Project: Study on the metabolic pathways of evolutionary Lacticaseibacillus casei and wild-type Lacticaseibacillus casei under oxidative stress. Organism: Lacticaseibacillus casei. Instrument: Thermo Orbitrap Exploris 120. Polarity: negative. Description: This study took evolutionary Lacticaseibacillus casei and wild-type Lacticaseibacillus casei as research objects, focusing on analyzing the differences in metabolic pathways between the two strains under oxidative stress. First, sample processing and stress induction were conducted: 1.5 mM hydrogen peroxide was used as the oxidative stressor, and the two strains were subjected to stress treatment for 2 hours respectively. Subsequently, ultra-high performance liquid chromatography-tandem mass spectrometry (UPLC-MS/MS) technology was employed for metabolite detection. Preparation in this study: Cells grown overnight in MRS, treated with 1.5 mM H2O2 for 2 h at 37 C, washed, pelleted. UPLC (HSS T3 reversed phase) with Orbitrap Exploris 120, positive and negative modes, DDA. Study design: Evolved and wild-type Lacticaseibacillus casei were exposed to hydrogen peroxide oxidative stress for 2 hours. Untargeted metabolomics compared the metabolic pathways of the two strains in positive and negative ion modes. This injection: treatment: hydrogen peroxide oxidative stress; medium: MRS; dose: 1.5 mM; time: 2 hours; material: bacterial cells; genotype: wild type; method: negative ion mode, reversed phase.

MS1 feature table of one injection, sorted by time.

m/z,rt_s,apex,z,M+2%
370.125,68,4.2e5,-,-
274.141,68,3.3e6,1,-
309.110,68,3.0e6,1,-
426.163,68,2.4e6,1,-
329.093,68,2.2e6,1,-
412.184,68,1.7e6,1,-
276.018,68,1.7e6,-,-
343.162,68,1.4e6,1,-
353.157,68,1.3e6,-,-
372.118,68,1.2e6,-,-
375.026,68,1.1e6,-,-
115.004,68,8.5e5,-,-
416.178,68,7.0e5,-,-
466.241,68,6.2e5,-,-
404.113,68,4.4e5,-,-
284.026,68,4.4e5,-,-
318.061,68,2.5e6,1,33
370.173,68,2.5e6,1,-
524.175,68,2.2e6,1,-
509.164,68,1.6e6,-,-
411.127,68,1.2e6,1,-
380.063,68,1.1e6,-,-
611.182,68,9.0e5,-,-
645.143,68,8.7e5,-,-
597.264,68,7.1e5,-,-
116.072,68,6.2e5,-,-
430.122,68,5.1e5,-,-
480.077,68,4.7e5,-,-
175.025,68,3.1e6,-,-
217.119,68,2.6e6,1,-
380.051,68,2.2e6,-,-
456.185,68,1.8e6,-,-
601.154,68,9.4e5,1,-
565.176,68,8.8e5,-,-
302.172,68,6.5e5,-,-
297.083,68,5.6e5,-,-
416.252,68,4.6e5,-,-
622.277,68,4.1e5,1,-
630.258,68,4.0e5,-,-
441.174,69,2.4e6,1,-
559.237,69,1.6e6,-,-
335.146,69,1.5e6,-,-
187.025,69,1.5e6,-,-
648.136,69,1.4e6,1,-
302.033,69,9.0e5,-,-
683.201,69,7.1e5,-,-
460.150,69,5.5e5,-,-
328.090,69,5.2e5,-,-
843.313,69,4.8e5,-,-
530.210,69,4.4e5,-,-
668.192,69,3.5e6,1,-
99.009,69,3.4e6,1,-
586.143,69,2.1e6,-,-
493.252,69,1.2e6,1,-
818.246,69,1.0e6,-,-
630.132,69,9.9e5,-,-
701.275,69,8.7e5,-,-
115.040,69,8.6e5,-,-
174.077,69,8.1e5,-,-
210.089,69,7.5e5,-,-
485.200,69,6.9e5,1,-
216.944,69,6.2e5,-,-
588.140,69,6.0e5,-,-
596.171,69,5.9e5,-,-
742.193,69,5.0e5,-,-
361.089,69,5.0e5,-,-
360.141,69,5.0e5,-,-
420.199,69,4.7e5,-,-
273.002,69,4.2e5,-,-
270.146,69,4.1e5,-,-
653.181,69,3.0e6,1,-
365.051,69,2.4e6,1,-
365.040,69,2.2e6,1,-
246.062,69,1.9e6,1,-
633.126,69,1.9e6,1,-
639.322,69,1.8e6,1,-
337.044,69,1.7e6,1,-
571.132,69,1.6e6,1,39
415.147,69,1.5e6,-,-
257.028,69,1.5e6,-,-
803.235,69,1.2e6,-,-
260.024,69,1.1e6,-,-
273.073,69,9.7e5,-,-
586.248,69,8.0e5,-,-
407.082,69,7.5e5,-,-
334.081,69,6.3e5,-,-
709.253,69,6.1e5,-,-
727.181,69,4.0e5,-,-
396.116,70,1.9e6,1,-
415.111,70,1.4e6,-,-
357.105,70,1.4e6,-,-
542.222,70,9.8e5,-,-
227.067,70,9.3e5,-,-
214.996,70,6.7e5,-,-
447.137,70,5.6e5,-,-
142.051,70,5.5e5,-,-
228.052,70,5.4e5,-,-
135.032,70,5.4e5,-,-
288.965,70,4.7e5,-,-
439.020,70,4.1e5,-,-
